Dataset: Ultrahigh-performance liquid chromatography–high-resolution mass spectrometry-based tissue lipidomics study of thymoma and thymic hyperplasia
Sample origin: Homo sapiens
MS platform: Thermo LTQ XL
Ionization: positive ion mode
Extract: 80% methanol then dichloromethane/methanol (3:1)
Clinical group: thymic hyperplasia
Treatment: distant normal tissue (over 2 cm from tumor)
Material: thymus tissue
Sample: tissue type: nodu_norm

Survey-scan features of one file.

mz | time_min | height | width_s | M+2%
102.127 | 0.03 | 5.7e5 | 9 | -
102.127 | 0.08 | 5.9e5 | 11 | -
167.013 | 0.12 | 1.7e5 | 16 | -
123.055 | 0.19 | 6.2e4 | 32 | -
102.127 | 0.26 | 6.0e5 | 4 | -
121.122 | 0.31 | 1.1e5 | 16 | -
102.127 | 0.33 | 6.2e5 | 12 | -
174.160 | 0.42 | 8.4e4 | 7 | -
384.348 | 0.43 | 2.4e6 | 24 | 2
422.303 | 0.43 | 7.3e4 | 15 | -
406.330 | 0.45 | 3.2e5 | 19 | 1
118.086 | 0.45 | 2.1e5 | 6 | -
338.342 | 0.45 | 1.5e5 | 18 | -
104.106 | 0.45 | 1.0e5 | 4 | -
432.281 | 0.50 | 7.8e5 | 6 | -
476.307 | 0.50 | 4.2e5 | 5 | -
520.332 | 0.50 | 1.4e5 | 5 | -
204.123 | 0.50 | 1.2e5 | 5 | -
138.055 | 0.50 | 1.2e5 | 12 | -
283.176 | 0.50 | 1.0e5 | 6 | -
150.112 | 0.50 | 1.0e5 | 4 | -
564.358 | 0.50 | 6.8e4 | 5 | -
114.066 | 0.50 | 6.0e4 | 6 | -
344.229 | 0.52 | 1.6e6 | 7 | -
300.202 | 0.52 | 1.3e6 | 7 | -
235.181 | 0.52 | 1.3e6 | 6 | -
388.255 | 0.52 | 1.2e6 | 6 | -
256.176 | 0.52 | 7.0e5 | 7 | -
102.127 | 0.52 | 6.9e5 | 13 | -
118.086 | 0.52 | 4.7e5 | 5 | -
239.149 | 0.52 | 3.3e5 | 6 | -
305.158 | 0.52 | 3.2e5 | 5 | -
195.123 | 0.52 | 3.0e5 | 7 | -
261.132 | 0.52 | 2.7e5 | 5 | -
130.159 | 0.52 | 2.3e5 | 6 | -
212.150 | 0.52 | 1.9e5 | 6 | -
162.113 | 0.52 | 1.9e5 | 6 | -
217.105 | 0.52 | 1.8e5 | 4 | -
292.181 | 0.52 | 1.6e5 | 5 | -
349.184 | 0.52 | 1.5e5 | 5 | -
139.050 | 0.52 | 1.1e5 | 5 | -
116.070 | 0.52 | 1.1e5 | 7 | -
284.207 | 0.52 | 5.7e4 | 7 | -
393.210 | 0.52 | 5.6e4 | 5 | -
104.107 | 0.53 | 1.9e6 | 5 | -
275.213 | 0.53 | 1.5e6 | 6 | 1
218.212 | 0.53 | 8.5e5 | 6 | -
465.235 | 0.53 | 4.0e5 | 5 | -
262.238 | 0.53 | 2.7e5 | 6 | -
132.102 | 0.53 | 2.4e5 | 8 | -
365.157 | 0.53 | 2.3e5 | 5 | -
321.131 | 0.53 | 1.5e5 | 5 | -
290.212 | 0.53 | 1.2e5 | 6 | -
409.183 | 0.53 | 1.0e5 | 5 | -
277.105 | 0.53 | 9.7e4 | 5 | -
435.225 | 0.55 | 3.1e6 | 6 | 1
399.244 | 0.55 | 1.0e6 | 5 | 1
425.137 | 0.55 | 5.2e5 | 4 | -
290.269 | 0.55 | 2.2e5 | 10 | -
409.162 | 0.55 | 1.3e5 | 4 | -
405.213 | 0.56 | 1.7e6 | 6 | 1
404.207 | 0.56 | 1.6e6 | 7 | -
449.349 | 0.56 | 8.2e5 | 5 | -
246.243 | 0.56 | 7.4e5 | 5 | -
369.233 | 0.56 | 5.0e5 | 5 | -
387.180 | 0.56 | 1.4e5 | 7 | -
398.241 | 0.56 | 9.5e4 | 5 | -
839.338 | 0.56 | 9.2e4 | 5 | 20
453.168 | 0.58 | 2.3e6 | 8 | 2
437.193 | 0.58 | 5.3e5 | 8 | 2
228.196 | 0.58 | 2.9e5 | 5 | -
414.215 | 0.58 | 1.3e5 | 5 | -
393.275 | 0.58 | 1.2e5 | 8 | -
849.426 | 0.58 | 8.3e4 | 5 | 18
393.308 | 0.58 | 5.8e4 | 4 | -
810.473 | 0.58 | 5.7e4 | 6 | -
376.259 | 0.59 | 5.6e5 | 6 | -
432.253 | 0.59 | 1.0e5 | 8 | 25
198.145 | 0.59 | 5.2e4 | 8 | -
393.287 | 0.61 | 1.7e7 | 8 | 2
421.318 | 0.61 | 2.4e6 | 9 | 1
768.541 | 0.61 | 1.6e6 | 7 | 4
362.327 | 0.61 | 1.4e6 | 7 | 1
867.373 | 0.61 | 4.9e5 | 5 | 11
477.379 | 0.61 | 1.3e5 | 12 | -
192.139 | 0.61 | 1.3e5 | 6 | -
796.566 | 0.61 | 5.9e4 | 7 | 14
274.275 | 0.62 | 2.6e7 | 8 | 1
432.239 | 0.62 | 1.6e7 | 8 | 3
318.301 | 0.62 | 6.4e6 | 8 | 1
460.270 | 0.62 | 3.5e6 | 10 | 2
415.212 | 0.62 | 2.8e6 | 8 | 1
688.480 | 0.62 | 1.1e6 | 5 | 5
649.527 | 0.62 | 5.8e5 | 6 | 3
406.352 | 0.62 | 8.5e4 | 6 | -
732.503 | 0.62 | 5.6e4 | 6 | -
851.395 | 0.62 | 5.4e4 | 7 | -
230.176 | 0.64 | 3.2e5 | 8 | -
846.441 | 0.64 | 1.7e5 | 6 | 12
483.248 | 0.64 | 8.3e4 | 8 | -
283.742 | 0.64 | 6.7e4 | 9 | -
644.450 | 0.64 | 6.0e4 | 5 | -
230.248 | 0.65 | 3.4e5 | 7 | -
274.268 | 0.65 | 2.0e5 | 8 | -
274.281 | 0.65 | 1.9e5 | 10 | -
274.285 | 0.65 | 1.5e5 | 5 | -
274.263 | 0.65 | 1.1e5 | 4 | -
432.249 | 0.65 | 1.0e5 | 9 | -
588.430 | 0.65 | 9.0e4 | 6 | -
432.226 | 0.65 | 8.9e4 | 10 | -
244.264 | 0.65 | 5.6e4 | 6 | -
432.218 | 0.65 | 5.6e4 | 8 | -
318.309 | 0.65 | 5.4e4 | 6 | -
632.456 | 0.65 | 5.4e4 | 6 | -
393.267 | 0.65 | 5.3e4 | 8 | -
288.290 | 0.66 | 3.7e5 | 8 | -
544.404 | 0.66 | 1.7e5 | 6 | -
274.283 | 0.66 | 1.6e5 | 9 | -
316.285 | 0.66 | 1.4e5 | 6 | 28
199.133 | 0.66 | 7.2e4 | 6 | -
456.353 | 0.68 | 3.9e5 | 6 | 2
500.378 | 0.68 | 2.5e5 | 6 | -
286.311 | 0.68 | 1.2e5 | 6 | -
324.275 | 0.69 | 1.3e6 | 6 | -
272.259 | 0.69 | 4.8e5 | 7 | 11
368.301 | 0.69 | 4.2e5 | 5 | -
412.327 | 0.69 | 3.6e5 | 5 | -
213.149 | 0.69 | 1.5e5 | 7 | -
307.248 | 0.69 | 1.4e5 | 6 | -
280.249 | 0.71 | 1.0e6 | 6 | -
290.285 | 0.71 | 8.8e5 | 7 | 1
346.332 | 0.71 | 7.0e5 | 6 | -
102.127 | 0.71 | 4.4e5 | 4 | -
263.222 | 0.71 | 2.2e5 | 6 | -
256.264 | 0.71 | 9.7e4 | 5 | -
390.358 | 0.71 | 8.9e4 | 5 | -
302.306 | 0.72 | 2.1e6 | 6 | 4
236.222 | 0.72 | 2.1e5 | 6 | -
219.196 | 0.74 | 1.4e5 | 5 | -
296.259 | 0.75 | 2.8e5 | 7 | -
532.384 | 0.75 | 1.2e5 | 6 | -
205.086 | 0.75 | 5.6e4 | 5 | -
279.160 | 0.77 | 8.0e5 | 7 | -
102.127 | 0.77 | 5.5e5 | 11 | -
488.358 | 0.77 | 3.7e5 | 6 | 2
316.321 | 0.77 | 2.1e5 | 6 | -
214.253 | 0.77 | 1.5e5 | 6 | -
528.410 | 0.77 | 1.1e5 | 6 | -
301.141 | 0.77 | 7.4e4 | 6 | -
389.112 | 0.77 | 6.5e4 | 6 | -
572.436 | 0.77 | 6.3e4 | 6 | -
400.306 | 0.79 | 8.9e5 | 6 | 1
444.333 | 0.79 | 7.2e5 | 6 | 1
440.358 | 0.79 | 1.9e5 | 5 | -
484.384 | 0.79 | 1.5e5 | 6 | -
172.116 | 0.79 | 1.0e5 | 6 | -
678.478 | 0.79 | 9.7e4 | 6 | -
352.306 | 0.80 | 6.7e5 | 6 | -
356.280 | 0.80 | 5.6e5 | 6 | -
396.332 | 0.80 | 1.8e5 | 6 | -
634.452 | 0.80 | 1.1e5 | 5 | 8
722.504 | 0.80 | 6.1e4 | 6 | -
308.280 | 0.82 | 1.1e6 | 6 | -
318.316 | 0.82 | 2.9e5 | 6 | -
291.253 | 0.82 | 1.6e5 | 5 | -
298.275 | 0.82 | 1.4e5 | 6 | -
590.426 | 0.82 | 9.8e4 | 6 | 8
546.399 | 0.82 | 7.4e4 | 6 | -
336.311 | 0.82 | 7.0e4 | 6 | -
374.363 | 0.83 | 4.3e5 | 6 | -
264.254 | 0.83 | 2.5e5 | 6 | -
316.310 | 0.83 | 1.5e5 | 7 | -
342.373 | 0.83 | 1.1e5 | 6 | -
247.227 | 0.83 | 9.7e4 | 6 | -
330.337 | 0.85 | 1.4e6 | 6 | 1
400.379 | 0.85 | 2.4e5 | 5 | -
356.353 | 0.86 | 9.3e5 | 7 | 1
502.316 | 0.86 | 3.3e5 | 6 | 2
548.300 | 0.86 | 1.5e5 | 6 | -
550.446 | 0.86 | 1.2e5 | 6 | 5
480.157 | 0.88 | 1.7e5 | 6 | 11
530.347 | 0.88 | 1.0e5 | 6 | -
463.130 | 0.88 | 5.9e4 | 6 | 15
242.285 | 0.89 | 1.5e6 | 7 | 1
121.122 | 0.89 | 2.1e5 | 33 | -
336.326 | 0.89 | 1.1e5 | 7 | -
625.624 | 0.89 | 1.1e5 | 6 | -
422.303 | 0.89 | 6.4e4 | 17 | -
384.348 | 0.91 | 2.6e6 | 41 | 2
429.406 | 0.91 | 6.3e5 | 12 | 1
102.127 | 0.91 | 6.0e5 | 6 | -
352.321 | 0.91 | 4.8e5 | 8 | -
260.238 | 0.91 | 2.6e5 | 7 | -
397.379 | 0.91 | 5.4e4 | 7 | -
534.451 | 0.94 | 1.5e5 | 6 | -
232.206 | 0.94 | 8.0e4 | 5 | -
490.458 | 0.96 | 5.4e4 | 5 | -
268.300 | 0.96 | 5.3e4 | 7 | -
256.300 | 0.97 | 1.7e5 | 8 | -
338.342 | 0.97 | 1.4e5 | 39 | -
402.394 | 0.99 | 1.0e5 | 5 | -
326.378 | 0.99 | 9.7e4 | 6 | -
358.369 | 1.00 | 7.8e5 | 7 | 1
121.122 | 1.00 | 2.0e5 | 9 | -
617.597 | 1.00 | 5.4e4 | 8 | 9
280.264 | 1.02 | 1.2e6 | 9 | 1
559.520 | 1.02 | 5.6e5 | 7 | 3
297.291 | 1.02 | 1.6e5 | 8 | -
554.175 | 1.02 | 7.6e4 | 5 | 9
302.246 | 1.02 | 6.4e4 | 6 | -
298.347 | 1.04 | 1.5e5 | 7 | -
172.116 | 1.04 | 6.5e4 | 6 | -
354.337 | 1.05 | 2.6e5 | 7 | -
284.332 | 1.07 | 1.4e5 | 8 | -
270.316 | 1.09 | 2.0e6 | 9 | 1
102.127 | 1.09 | 5.3e5 | 8 | -
561.535 | 1.12 | 7.2e4 | 6 | -
256.264 | 1.13 | 2.0e5 | 8 | -
228.196 | 1.15 | 7.9e5 | 11 | -
537.536 | 1.15 | 2.7e5 | 7 | 4
408.309 | 1.17 | 4.4e5 | 10 | 2
121.122 | 1.17 | 1.7e5 | 9 | -
366.232 | 1.18 | 9.9e4 | 11 | -
619.613 | 1.18 | 8.5e4 | 11 | 7
563.552 | 1.20 | 3.3e6 | 10 | 6
282.280 | 1.20 | 3.3e6 | 10 | 1
299.306 | 1.20 | 4.5e5 | 11 | -
304.261 | 1.20 | 2.0e5 | 9 | -
189.102 | 1.20 | 1.4e5 | 15 | -
260.238 | 1.20 | 1.0e5 | 7 | -
647.503 | 1.20 | 5.2e4 | 9 | 6
244.191 | 1.23 | 4.7e5 | 11 | -
386.326 | 1.23 | 5.4e4 | 10 | -
406.330 | 1.25 | 6.2e5 | 15 | 1
565.404 | 1.26 | 1.3e5 | 6 | -
102.127 | 1.31 | 4.5e5 | 5 | -
316.309 | 1.34 | 7.1e4 | 10 | -
558.437 | 1.36 | 8.1e5 | 7 | 2
102.127 | 1.36 | 4.5e5 | 4 | -
118.086 | 1.38 | 1.1e5 | 4 | -
408.383 | 1.38 | 6.5e4 | 7 | -
467.457 | 1.39 | 1.1e5 | 6 | -
102.127 | 1.41 | 5.4e5 | 7 | -
298.311 | 1.44 | 2.2e5 | 6 | -
167.013 | 1.44 | 1.3e5 | 17 | -
138.055 | 1.48 | 9.9e4 | 5 | -
102.127 | 1.51 | 5.7e5 | 4 | -
118.086 | 1.51 | 1.2e5 | 12 | -
170.066 | 1.51 | 5.7e4 | 894 | -
102.127 | 1.55 | 5.7e5 | 16 | -
167.013 | 1.62 | 1.4e5 | 9 | -
567.582 | 1.62 | 1.2e5 | 5 | 3
593.598 | 1.63 | 3.4e5 | 6 | 3
284.295 | 1.63 | 2.5e5 | 7 | -
310.311 | 1.65 | 4.2e5 | 13 | 1
327.337 | 1.65 | 5.2e4 | 7 | -
619.614 | 1.67 | 3.5e5 | 7 | 3
102.127 | 1.74 | 5.1e5 | 4 | -
167.013 | 1.74 | 1.6e5 | 8 | -
456.441 | 1.74 | 9.6e4 | 6 | -
336.326 | 1.77 | 9.1e4 | 8 | -
102.127 | 1.79 | 5.0e5 | 3 | -
312.326 | 1.84 | 8.9e4 | 7 | -
186.044 | 1.89 | 1.4e5 | 127 | -
102.127 | 1.94 | 5.9e5 | 6 | -
167.013 | 1.94 | 1.7e5 | 13 | -
118.086 | 2.00 | 1.2e5 | 16 | -
102.127 | 2.03 | 5.8e5 | 9 | -
138.055 | 2.03 | 1.1e5 | 20 | -
102.127 | 2.07 | 5.7e5 | 4 | -
167.013 | 2.08 | 1.8e5 | 17 | -
538.144 | 2.08 | 8.3e4 | 6 | 14
118.086 | 2.15 | 1.4e5 | 13 | -
121.122 | 2.15 | 9.4e4 | 30 | -
102.127 | 2.17 | 6.1e5 | 8 | -
237.092 | 2.17 | 9.7e4 | 163 | -
132.102 | 2.21 | 1.2e5 | 6 | -
102.127 | 2.28 | 5.9e5 | 7 | -
125.986 | 2.28 | 5.9e4 | 65 | -
326.342 | 2.31 | 1.5e5 | 8 | -
118.086 | 2.40 | 1.2e5 | 6 | -
102.127 | 2.43 | 6.0e5 | 7 | -
123.055 | 2.47 | 6.8e4 | 591 | -
102.127 | 2.49 | 5.6e5 | 6 | -
121.122 | 2.49 | 9.2e4 | 8 | -
430.408 | 2.49 | 8.6e4 | 39 | -
102.127 | 2.52 | 5.8e5 | 8 | -
167.013 | 2.57 | 1.7e5 | 13 | -
132.102 | 2.57 | 1.2e5 | 8 | -
171.149 | 2.57 | 8.0e4 | 163 | -
649.661 | 2.64 | 6.5e4 | 7 | 8
675.678 | 2.66 | 2.6e6 | 9 | 10
338.342 | 2.66 | 1.4e6 | 9 | 1
355.369 | 2.66 | 1.6e5 | 9 | 1
121.122 | 2.66 | 1.0e5 | 32 | -
360.324 | 2.66 | 5.6e4 | 8 | -
167.013 | 2.73 | 1.6e5 | 5 | -
132.102 | 2.73 | 1.1e5 | 5 | -
138.055 | 2.78 | 1.0e5 | 21 | -
102.127 | 2.80 | 5.5e5 | 7 | -
167.013 | 2.83 | 1.5e5 | 4 | -
102.127 | 2.85 | 5.4e5 | 5 | -
118.086 | 2.90 | 1.1e5 | 22 | -
102.127 | 2.92 | 5.4e5 | 4 | -
102.127 | 2.95 | 5.7e5 | 6 | -
118.086 | 3.02 | 1.2e5 | 10 | -
132.102 | 3.02 | 1.2e5 | 30 | -
174.160 | 3.02 | 9.3e4 | 140 | -
102.127 | 3.04 | 6.1e5 | 4 | -
167.013 | 3.04 | 1.6e5 | 25 | -
340.357 | 3.04 | 5.3e4 | 8 | -
102.127 | 3.07 | 5.4e5 | 3 | -
102.127 | 3.16 | 5.7e5 | 6 | -
174.160 | 3.23 | 9.0e4 | 22 | -
121.122 | 3.25 | 9.0e4 | 17 | -
132.102 | 3.27 | 1.1e5 | 10 | -
118.086 | 3.28 | 1.3e5 | 12 | -
177.034 | 3.28 | 7.7e4 | 127 | -
102.127 | 3.32 | 6.0e5 | 11 | -
102.127 | 3.37 | 6.0e5 | 6 | -
121.122 | 3.37 | 9.3e4 | 9 | -
102.127 | 3.44 | 5.5e5 | 4 | -
102.127 | 3.49 | 5.8e5 | 5 | -
186.044 | 3.53 | 1.2e5 | 15 | -
118.086 | 3.53 | 1.2e5 | 12 | -
102.127 | 3.55 | 6.0e5 | 4 | -
138.055 | 3.55 | 1.0e5 | 40 | -
102.127 | 3.60 | 5.7e5 | 4 | -
186.044 | 3.63 | 1.1e5 | 378 | -
132.102 | 3.69 | 1.2e5 | 8 | -
670.467 | 3.69 | 5.9e4 | 8 | 8
102.127 | 3.70 | 6.2e5 | 8 | -
138.055 | 3.77 | 9.9e4 | 4 | -
102.127 | 3.79 | 6.1e5 | 8 | -
121.122 | 3.79 | 1.1e5 | 9 | -
132.102 | 3.88 | 1.1e5 | 9 | -
138.055 | 3.90 | 9.9e4 | 8 | -
118.086 | 3.93 | 1.3e5 | 6 | -
431.352 | 3.96 | 8.9e4 | 7 | -
102.127 | 3.98 | 6.3e5 | 12 | -
167.013 | 3.98 | 1.1e5 | 6 | -
174.160 | 4.07 | 1.0e5 | 359 | -
438.504 | 4.10 | 3.5e5 | 8 | 2
132.102 | 4.12 | 1.2e5 | 7 | -
512.504 | 4.15 | 1.6e6 | 9 | 4
121.122 | 4.15 | 1.4e5 | 17 | -
138.055 | 4.15 | 1.1e5 | 18 | -
382.405 | 4.19 | 7.4e4 | 7 | 3
102.127 | 4.22 | 6.5e5 | 4 | -
132.102 | 4.24 | 1.2e5 | 7 | -
118.086 | 4.26 | 1.2e5 | 5 | -
121.122 | 4.27 | 1.4e5 | 7 | -
538.519 | 4.27 | 6.2e4 | 8 | -
118.086 | 4.31 | 1.2e5 | 12 | -
462.146 | 4.31 | 5.9e4 | 10 | 12
132.102 | 4.39 | 1.1e5 | 24 | -
102.127 | 4.44 | 6.8e5 | 4 | -
121.122 | 4.56 | 1.5e5 | 8 | -
102.127 | 4.58 | 6.4e5 | 19 | -
118.086 | 4.61 | 1.2e5 | 13 | -
102.127 | 4.66 | 6.1e5 | 5 | -
102.127 | 4.70 | 6.4e5 | 7 | -
171.149 | 4.70 | 8.0e4 | 150 | -
102.127 | 4.78 | 6.3e5 | 6 | -
396.420 | 4.82 | 7.2e4 | 8 | -
132.102 | 4.83 | 1.1e5 | 12 | -
102.127 | 4.94 | 6.8e5 | 15 | -
102.127 | 4.99 | 6.8e5 | 4 | -
102.127 | 5.04 | 6.4e5 | 5 | -
369.352 | 5.06 | 8.8e4 | 4 | -
102.127 | 5.12 | 7.2e5 | 7 | -
406.330 | 5.14 | 5.6e5 | 38 | 1
338.342 | 5.14 | 4.3e5 | 14 | 2
121.122 | 5.14 | 1.9e5 | 31 | -
118.086 | 5.14 | 1.3e5 | 7 | -
189.102 | 5.14 | 1.3e5 | 15 | -
132.102 | 5.14 | 1.2e5 | 22 | -
675.676 | 5.14 | 1.1e5 | 11 | 6
386.354 | 5.14 | 5.9e4 | 22 | -
102.127 | 5.16 | 6.9e5 | 4 | -
416.365 | 5.19 | 2.3e5 | 9 | 2
118.086 | 5.19 | 1.4e5 | 4 | -
121.122 | 5.22 | 2.0e5 | 6 | -
138.055 | 5.22 | 1.2e5 | 23 | -
806.571 | 5.24 | 2.4e5 | 8 | 7
102.127 | 5.25 | 7.2e5 | 7 | -
429.374 | 5.25 | 2.3e5 | 12 | 2
118.086 | 5.25 | 1.3e5 | 9 | -
780.553 | 5.32 | 7.2e4 | 11 | 7
369.352 | 5.33 | 1.2e5 | 26 | -
466.535 | 5.38 | 1.4e6 | 9 | 3
102.127 | 5.38 | 6.6e5 | 9 | -
132.102 | 5.40 | 1.1e5 | 9 | -
102.127 | 5.45 | 6.7e5 | 7 | -
121.122 | 5.45 | 1.9e5 | 9 | -
782.571 | 5.50 | 3.3e5 | 8 | -
121.122 | 5.52 | 1.8e5 | 6 | -
138.055 | 5.52 | 1.1e5 | 24 | -
102.127 | 5.53 | 6.9e5 | 7 | -
118.086 | 5.53 | 1.2e5 | 5 | -
